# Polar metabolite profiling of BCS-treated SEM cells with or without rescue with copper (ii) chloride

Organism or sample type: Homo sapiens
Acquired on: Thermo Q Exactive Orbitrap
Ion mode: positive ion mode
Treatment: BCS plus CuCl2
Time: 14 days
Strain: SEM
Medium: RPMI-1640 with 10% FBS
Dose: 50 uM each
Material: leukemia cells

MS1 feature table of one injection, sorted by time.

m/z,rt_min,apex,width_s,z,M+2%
72.044,6.23,2.9e5,29,-,-
199.180,6.23,2.6e5,168,-,-
461.206,6.23,1.2e5,48,-,-
664.454,6.23,1.1e5,65,-,-
418.948,6.23,1.1e5,26,-,-
198.185,6.23,8.9e4,71,-,-
332.097,6.23,8.1e4,26,-,-
169.049,6.23,8.0e4,10,-,-
252.105,6.23,7.3e4,58,-,-
155.034,6.25,4.0e5,40,-,-
173.044,6.25,3.9e5,34,-,-
167.107,6.25,1.4e5,134,-,-
154.086,6.25,9.1e4,77,-,-
513.085,6.25,8.5e4,46,-,-
79.021,6.25,8.1e4,16,-,-
160.060,6.25,7.9e4,22,-,-
177.055,6.25,7.8e4,15,-,-
271.095,6.25,7.7e4,34,-,-
272.185,6.25,6.8e4,15,-,-
147.076,6.27,1.6e5,25,-,-
138.076,6.27,1.6e5,31,-,-
145.985,6.27,6.9e4,12,-,-
630.045,6.30,5.4e5,50,-,-
185.165,6.30,1.7e5,28,-,-
128.107,6.30,1.0e5,74,-,-
142.123,6.30,8.3e4,53,-,-
277.102,6.30,7.2e4,24,-,-
356.166,6.32,6.6e4,19,-,-
121.069,6.35,2.2e5,34,-,-
852.881,6.35,1.5e5,40,-,-
138.055,6.35,1.4e5,19,-,-
496.938,6.35,1.4e5,56,-,-
362.107,6.35,8.5e4,10,-,-
327.077,6.35,8.4e4,47,-,-
169.122,6.35,6.4e4,15,-,-
130.159,6.37,3.7e5,22,-,-
187.180,6.37,3.0e5,59,-,-
260.112,6.37,1.8e5,31,-,-
334.112,6.37,1.3e5,26,-,-
270.115,6.37,1.2e5,54,-,-
